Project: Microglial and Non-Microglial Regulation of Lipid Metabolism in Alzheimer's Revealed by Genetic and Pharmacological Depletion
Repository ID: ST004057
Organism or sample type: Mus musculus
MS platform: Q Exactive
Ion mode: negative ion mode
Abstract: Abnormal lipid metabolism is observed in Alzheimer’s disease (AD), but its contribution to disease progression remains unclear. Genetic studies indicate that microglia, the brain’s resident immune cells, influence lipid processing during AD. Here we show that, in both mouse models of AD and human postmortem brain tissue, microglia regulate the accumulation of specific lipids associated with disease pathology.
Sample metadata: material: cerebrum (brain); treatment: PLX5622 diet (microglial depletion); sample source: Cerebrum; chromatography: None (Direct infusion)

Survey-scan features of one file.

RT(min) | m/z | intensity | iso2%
0.76 | 801.402 | 5.1e4 | -
0.76 | 683.304 | 4.9e4 | -
0.76 | 772.395 | 4.8e4 | -
0.76 | 795.475 | 4.8e4 | -
0.76 | 565.517 | 4.5e4 | -
0.76 | 711.365 | 4.4e4 | -
0.76 | 571.349 | 4.1e4 | -
0.76 | 908.534 | 4.0e4 | -
0.78 | 758.969 | 7.4e4 | -
0.81 | 678.463 | 7.8e4 | -
0.82 | 748.484 | 2.9e5 | -
0.82 | 784.985 | 1.5e5 | -
0.82 | 712.483 | 1.1e5 | -
0.82 | 907.531 | 5.3e4 | -
0.82 | 587.318 | 5.1e4 | -
0.82 | 595.384 | 4.6e4 | -
0.83 | 747.476 | 2.9e5 | -
0.83 | 762.495 | 1.9e5 | -
0.83 | 609.947 | 5.6e4 | -
0.83 | 752.512 | 4.5e4 | -
0.83 | 721.335 | 4.5e4 | -
0.83 | 642.943 | 4.0e4 | -
0.83 | 693.773 | 4.0e4 | -
0.84 | 901.542 | 6.2e4 | -
0.84 | 974.828 | 5.8e4 | -
0.84 | 603.249 | 4.2e4 | -
0.85 | 579.276 | 1.4e5 | -
0.85 | 580.269 | 1.3e5 | -
0.85 | 828.574 | 3.9e4 | -
0.85 | 812.541 | 2.2e5 | -
0.85 | 748.475 | 1.8e5 | -
0.85 | 772.526 | 1.3e5 | -
0.85 | 841.498 | 1.1e5 | -
0.85 | 862.555 | 9.0e4 | -
0.85 | 778.572 | 8.7e4 | -
0.85 | 630.375 | 7.5e4 | -
0.85 | 776.556 | 7.4e4 | -
0.85 | 795.441 | 6.8e4 | -
0.85 | 703.402 | 6.5e4 | -
0.85 | 710.372 | 5.9e4 | -
0.85 | 740.510 | 5.0e4 | -
0.85 | 719.465 | 5.0e4 | -
0.85 | 783.498 | 4.9e4 | -
0.85 | 889.578 | 4.5e4 | -
0.85 | 559.951 | 4.5e4 | -
0.85 | 701.528 | 4.3e4 | -
0.85 | 730.545 | 3.9e4 | -
0.86 | 822.524 | 1.2e5 | -
0.86 | 818.579 | 7.3e4 | -
0.86 | 754.572 | 6.6e4 | -
0.86 | 942.805 | 5.8e4 | -
0.86 | 810.558 | 5.1e4 | -
0.86 | 743.540 | 4.5e4 | -
0.86 | 765.524 | 4.2e4 | -
0.89 | 795.548 | 6.5e4 | -
0.91 | 812.539 | 2.0e5 | -
0.91 | 835.487 | 6.5e4 | -
0.91 | 749.528 | 6.2e4 | -
0.91 | 721.962 | 4.8e4 | -
0.91 | 846.546 | 4.1e4 | -
0.92 | 764.521 | 8.4e4 | -
0.92 | 860.542 | 7.6e4 | -
0.93 | 559.471 | 4.1e4 | -
0.94 | 752.006 | 7.4e4 | -
0.94 | 817.500 | 4.2e4 | -
0.96 | 749.528 | 5.7e4 | -
0.97 | 812.540 | 1.8e5 | -
0.97 | 851.551 | 5.2e4 | -
0.97 | 957.786 | 4.2e4 | -
1.04 | 748.482 | 2.5e5 | -
1.04 | 812.540 | 1.7e5 | -
1.04 | 749.528 | 8.9e4 | -
1.04 | 828.458 | 6.3e4 | -
1.05 | 754.572 | 8.1e4 | -
1.05 | 746.970 | 7.8e4 | -
1.05 | 758.970 | 7.5e4 | -
1.05 | 747.495 | 6.0e4 | -
1.05 | 732.479 | 5.6e4 | -
1.05 | 699.977 | 4.9e4 | -
1.05 | 768.543 | 4.4e4 | -
1.05 | 912.564 | 4.0e4 | -
1.05 | 571.349 | 3.9e4 | -
1.06 | 722.505 | 4.7e4 | -
1.08 | 812.541 | 1.7e5 | -
1.08 | 665.349 | 4.0e4 | -
1.09 | 759.464 | 4.3e4 | -
1.09 | 891.593 | 3.9e4 | -
1.11 | 722.511 | 5.7e4 | -
1.12 | 749.528 | 4.4e4 | -
1.18 | 751.503 | 1.9e5 | -
1.18 | 785.489 | 1.3e5 | -
1.18 | 746.468 | 7.2e4 | -
1.18 | 797.488 | 6.9e4 | -
1.18 | 818.579 | 5.6e4 | -
1.19 | 728.557 | 1.1e5 | -
1.19 | 685.515 | 9.3e4 | -
1.19 | 764.522 | 9.0e4 | -
1.19 | 838.539 | 8.3e4 | -
1.19 | 749.526 | 7.8e4 | -
1.19 | 727.544 | 7.1e4 | -
1.19 | 774.998 | 6.4e4 | -
1.19 | 715.000 | 5.4e4 | -
1.19 | 743.540 | 5.4e4 | -
1.19 | 913.527 | 4.5e4 | -
1.19 | 729.012 | 4.4e4 | -
1.19 | 618.376 | 4.2e4 | -
1.19 | 701.528 | 3.9e4 | -
1.20 | 748.479 | 2.3e5 | -
1.20 | 632.327 | 1.2e5 | -
1.20 | 678.463 | 7.9e4 | -
1.20 | 758.468 | 6.2e4 | -
1.20 | 786.496 | 5.8e4 | -
1.20 | 699.977 | 4.7e4 | -
1.20 | 764.007 | 4.2e4 | -
1.21 | 812.541 | 1.8e5 | -
1.21 | 846.546 | 4.1e4 | -
1.21 | 751.525 | 4.0e4 | -
1.22 | 678.401 | 8.9e4 | -
1.22 | 834.493 | 8.0e4 | -
1.25 | 621.420 | 4.1e4 | -
1.26 | 586.494 | 6.4e4 | -
1.26 | 678.406 | 6.3e4 | -
1.26 | 850.569 | 5.7e4 | -
1.26 | 880.508 | 5.3e4 | -
1.26 | 777.561 | 4.6e4 | -
1.29 | 604.313 | 6.4e4 | -
1.29 | 880.607 | 5.5e4 | -
1.29 | 841.565 | 5.3e4 | -
1.29 | 795.475 | 5.0e4 | -
1.29 | 721.962 | 4.1e4 | -
1.29 | 713.546 | 4.0e4 | -
1.30 | 812.541 | 2.0e5 | -
1.30 | 822.524 | 9.5e4 | -
1.30 | 782.495 | 8.5e4 | -
1.31 | 776.555 | 6.5e4 | -
1.32 | 748.479 | 3.0e5 | -
1.32 | 791.554 | 5.8e4 | -
1.33 | 834.580 | 1.1e5 | -
1.33 | 600.510 | 5.4e4 | -
1.34 | 734.469 | 1.4e5 | -
1.34 | 712.986 | 1.2e5 | -
1.34 | 722.509 | 6.9e4 | -
1.34 | 716.521 | 6.8e4 | -
1.34 | 758.495 | 5.8e4 | -
1.34 | 617.355 | 4.7e4 | -
1.34 | 606.377 | 4.5e4 | -
1.34 | 634.334 | 4.1e4 | -
1.34 | 810.563 | 4.0e4 | -
1.37 | 762.495 | 2.1e5 | -
1.37 | 781.517 | 7.3e4 | -
1.37 | 792.934 | 5.0e4 | -
1.37 | 795.977 | 4.8e4 | -
1.37 | 770.970 | 3.9e4 | -
1.40 | 835.583 | 4.1e4 | -
1.40 | 812.540 | 2.0e5 | -
1.40 | 749.529 | 6.4e4 | -
1.40 | 801.402 | 4.7e4 | -
1.41 | 908.638 | 9.3e4 | -
1.41 | 870.620 | 9.1e4 | -
1.41 | 678.463 | 7.2e4 | -
1.41 | 772.396 | 5.0e4 | -
1.41 | 942.805 | 4.6e4 | -
1.41 | 903.640 | 4.3e4 | -
1.41 | 889.577 | 4.3e4 | -
1.41 | 796.541 | 4.3e4 | -
1.42 | 693.810 | 4.5e4 | -
1.43 | 642.944 | 5.1e4 | -
1.44 | 812.541 | 1.8e5 | -
1.44 | 713.993 | 1.5e5 | -
1.44 | 792.542 | 7.7e4 | -
1.44 | 722.508 | 4.8e4 | -
1.44 | 714.369 | 4.7e4 | -
1.44 | 864.612 | 4.1e4 | -
1.47 | 759.476 | 1.3e5 | -
1.47 | 734.970 | 1.1e5 | -
1.47 | 796.985 | 9.1e4 | -
1.47 | 741.382 | 7.4e4 | -
1.47 | 746.970 | 7.2e4 | -
1.47 | 722.468 | 6.8e4 | -
1.47 | 758.468 | 6.3e4 | -
1.47 | 791.554 | 4.2e4 | -
1.47 | 968.940 | 4.9e4 | -
1.47 | 606.377 | 4.0e4 | -
1.48 | 794.567 | 6.8e4 | -
1.49 | 776.549 | 4.3e4 | -
1.54 | 678.462 | 6.5e4 | -
1.55 | 812.541 | 2.0e5 | -
1.55 | 750.541 | 1.6e5 | -
1.55 | 714.497 | 1.1e5 | -
1.55 | 851.525 | 7.4e4 | -
1.55 | 835.487 | 6.1e4 | -
1.55 | 822.542 | 6.1e4 | -
1.55 | 776.556 | 5.9e4 | -
1.55 | 581.273 | 5.1e4 | -
1.55 | 856.604 | 4.4e4 | -
1.61 | 678.463 | 6.8e4 | -
1.61 | 942.924 | 4.4e4 | -
1.61 | 758.969 | 7.5e4 | -
1.61 | 749.528 | 6.8e4 | -
1.61 | 721.461 | 6.0e4 | -
1.61 | 901.542 | 5.0e4 | -
1.64 | 812.540 | 2.0e5 | -
1.64 | 678.401 | 7.0e4 | -
1.64 | 704.404 | 4.2e4 | -
1.65 | 749.528 | 7.2e4 | -
1.65 | 835.487 | 5.1e4 | -
1.65 | 880.509 | 4.8e4 | -
1.66 | 780.528 | 8.8e4 | -
1.66 | 730.545 | 4.7e4 | -
1.67 | 618.376 | 4.3e4 | -
1.67 | 729.012 | 3.9e4 | -
1.73 | 689.393 | 4.0e4 | -
1.76 | 678.402 | 6.9e4 | -
1.78 | 812.540 | 2.1e5 | -
1.78 | 700.985 | 4.2e4 | -
1.81 | 621.420 | 4.2e4 | -
1.84 | 749.526 | 5.4e4 | -
1.85 | 785.992 | 5.8e4 | -
1.86 | 678.402 | 6.2e4 | -
1.86 | 942.805 | 4.5e4 | -
1.88 | 586.494 | 5.0e4 | -
1.89 | 749.528 | 6.1e4 | -
1.90 | 780.528 | 7.8e4 | -
1.91 | 779.575 | 6.2e4 | -
1.91 | 776.548 | 4.7e4 | -
1.91 | 850.569 | 4.3e4 | -
1.91 | 700.483 | 4.0e4 | -
1.92 | 711.977 | 6.6e4 | -
1.92 | 797.488 | 5.3e4 | -
1.92 | 942.924 | 4.3e4 | -
1.92 | 783.498 | 4.1e4 | -
1.92 | 729.012 | 3.9e4 | -
1.97 | 678.401 | 5.3e4 | -
1.98 | 812.540 | 1.5e5 | -
1.99 | 904.945 | 4.0e4 | -
2.03 | 763.508 | 1.2e5 | -
2.03 | 870.620 | 7.4e4 | -
2.03 | 838.539 | 7.3e4 | -
2.03 | 776.555 | 6.1e4 | -
2.03 | 918.831 | 5.3e4 | -
2.03 | 841.565 | 4.5e4 | -
2.03 | 714.369 | 4.0e4 | -
2.03 | 795.476 | 3.9e4 | -
2.04 | 728.557 | 1.1e5 | -
2.04 | 834.484 | 9.9e4 | -
2.04 | 826.547 | 9.8e4 | -
2.04 | 764.521 | 9.3e4 | -
2.04 | 751.544 | 8.4e4 | -
2.04 | 749.528 | 6.8e4 | -
2.04 | 877.624 | 6.6e4 | -
2.04 | 880.503 | 6.5e4 | -
2.04 | 794.567 | 5.8e4 | -
2.04 | 768.528 | 5.8e4 | -
2.04 | 722.504 | 5.7e4 | -
2.04 | 889.578 | 5.2e4 | -
2.04 | 786.496 | 5.1e4 | -
2.04 | 799.537 | 4.6e4 | -
2.04 | 927.933 | 4.4e4 | -
2.04 | 600.510 | 4.2e4 | -
2.04 | 842.503 | 4.0e4 | -
2.04 | 864.612 | 3.9e4 | -
2.05 | 887.475 | 1.3e5 | -
2.05 | 775.529 | 6.9e4 | -
2.05 | 557.308 | 6.6e4 | -
2.05 | 880.510 | 5.4e4 | -
2.05 | 704.404 | 5.1e4 | -
2.05 | 908.534 | 4.6e4 | -
2.05 | 729.012 | 4.4e4 | -
2.05 | 644.385 | 4.0e4 | -
2.08 | 782.533 | 4.3e4 | -
2.09 | 957.785 | 4.0e4 | -
2.10 | 678.400 | 5.0e4 | -
2.12 | 812.540 | 1.4e5 | -
2.14 | 902.635 | 6.0e4 | -
2.14 | 749.477 | 5.9e4 | -
2.14 | 759.463 | 4.4e4 | -
2.14 | 973.548 | 4.3e4 | -
2.15 | 776.550 | 4.6e4 | -
2.15 | 777.560 | 4.1e4 | -
2.16 | 812.540 | 1.8e5 | -
2.16 | 892.615 | 1.2e5 | -
2.16 | 716.521 | 7.6e4 | -
2.16 | 793.499 | 6.0e4 | -
2.16 | 907.530 | 5.4e4 | -
2.16 | 835.569 | 4.6e4 | -
2.16 | 877.588 | 4.3e4 | -
2.16 | 942.805 | 4.0e4 | -
2.17 | 728.557 | 1.1e5 | -
2.17 | 976.781 | 6.7e4 | -
2.17 | 722.511 | 5.8e4 | -
2.17 | 768.543 | 4.8e4 | -
2.17 | 842.930 | 4.7e4 | -
2.17 | 791.554 | 4.5e4 | -
2.17 | 856.504 | 4.3e4 | -
2.17 | 903.639 | 4.1e4 | -
2.19 | 748.483 | 2.4e5 | -
2.19 | 734.469 | 1.1e5 | -
2.21 | 749.527 | 7.7e4 | -
2.22 | 725.490 | 2.5e5 | -
2.22 | 713.492 | 1.9e5 | -
2.22 | 812.541 | 1.8e5 | -
2.22 | 740.007 | 1.6e5 | -
2.22 | 759.477 | 1.3e5 | -
2.22 | 678.463 | 7.9e4 | -
2.22 | 783.978 | 6.4e4 | -
2.22 | 576.952 | 5.1e4 | -
2.22 | 902.600 | 4.3e4 | -
2.25 | 780.527 | 9.6e4 | -
2.25 | 659.944 | 4.4e4 | -
2.28 | 559.951 | 7.6e4 | -
2.28 | 721.461 | 6.2e4 | -
2.28 | 692.940 | 4.3e4 | -
2.29 | 678.462 | 6.2e4 | -
2.30 | 749.478 | 5.9e4 | -
2.30 | 794.567 | 5.5e4 | -
2.30 | 866.588 | 5.2e4 | -
2.30 | 917.485 | 4.8e4 | -
2.30 | 740.382 | 4.4e4 | -
2.30 | 957.786 | 4.2e4 | -
2.30 | 693.528 | 4.1e4 | -
2.30 | 604.324 | 4.0e4 | -
2.32 | 850.569 | 4.2e4 | -
2.33 | 722.467 | 7.2e4 | -
2.33 | 776.940 | 4.4e4 | -
2.34 | 723.476 | 1.7e5 | -
2.34 | 710.970 | 8.1e4 | -
2.34 | 749.528 | 5.2e4 | -
2.34 | 797.487 | 5.2e4 | -
2.35 | 792.935 | 4.6e4 | -
2.36 | 746.468 | 7.5e4 | -
2.36 | 722.970 | 6.7e4 | -
2.36 | 764.007 | 4.2e4 | -
2.36 | 727.507 | 2.4e5 | -
2.36 | 773.993 | 2.1e5 | -
2.36 | 734.970 | 8.3e4 | -
2.36 | 780.528 | 6.2e4 | -
2.36 | 740.511 | 5.0e4 | -
2.36 | 910.935 | 5.0e4 | -
2.36 | 557.334 | 4.1e4 | -
2.37 | 761.490 | 4.8e5 | -
2.37 | 620.417 | 4.7e5 | -
2.37 | 751.503 | 1.6e5 | -
2.37 | 714.497 | 1.0e5 | -
2.37 | 703.402 | 7.9e4 | -
2.37 | 792.542 | 7.0e4 | -
2.37 | 678.401 | 6.7e4 | -
2.37 | 559.951 | 6.4e4 | -
2.37 | 835.487 | 5.4e4 | -
2.37 | 804.952 | 4.7e4 | -
2.37 | 787.394 | 4.3e4 | -
2.38 | 723.978 | 1.9e5 | -
2.38 | 827.455 | 1.3e5 | -
2.38 | 838.539 | 8.6e4 | -
2.38 | 888.479 | 7.6e4 | -
2.38 | 796.484 | 7.3e4 | -
2.38 | 835.563 | 7.3e4 | -
2.38 | 722.510 | 5.6e4 | -
2.38 | 642.943 | 5.4e4 | -
2.38 | 725.936 | 4.3e4 | -
2.38 | 717.524 | 4.0e4 | -
2.50 | 780.527 | 9.7e4 | -
2.50 | 835.570 | 4.7e4 | -
2.51 | 749.528 | 7.1e4 | -
2.51 | 781.516 | 6.3e4 | -
2.52 | 572.306 | 2.4e6 | -
2.52 | 628.369 | 7.5e5 | -
2.52 | 748.482 | 2.1e5 | -
2.52 | 771.392 | 1.1e5 | -
2.52 | 771.475 | 7.9e4 | -
2.52 | 746.970 | 6.2e4 | -
2.52 | 721.335 | 5.7e4 | -
2.52 | 958.918 | 4.0e4 | -
2.53 | 812.541 | 1.5e5 | -
2.53 | 796.985 | 7.4e4 | -
2.53 | 776.548 | 4.5e4 | -
2.53 | 721.962 | 4.3e4 | -
2.54 | 880.505 | 4.4e4 | -
2.54 | 576.952 | 4.3e4 | -
2.54 | 889.559 | 4.1e4 | -
2.55 | 724.985 | 3.2e5 | -
2.55 | 746.510 | 2.3e5 | -
2.55 | 727.001 | 2.3e5 | -
2.55 | 763.508 | 1.7e5 | -
2.55 | 774.495 | 1.3e5 | -
2.55 | 712.484 | 1.2e5 | -
2.55 | 728.557 | 9.8e4 | -
2.55 | 751.544 | 8.7e4 | -
2.55 | 854.494 | 7.6e4 | -
2.55 | 771.978 | 7.6e4 | -
2.55 | 754.572 | 6.2e4 | -
2.55 | 596.469 | 6.1e4 | -
2.55 | 715.503 | 5.9e4 | -
2.55 | 776.557 | 5.8e4 | -
2.55 | 729.542 | 5.7e4 | -
2.55 | 699.476 | 5.6e4 | -
2.55 | 644.385 | 5.2e4 | -
2.55 | 765.524 | 5.0e4 | -
2.55 | 875.609 | 4.9e4 | -
2.55 | 683.499 | 4.5e4 | -
2.55 | 795.475 | 4.4e4 | -
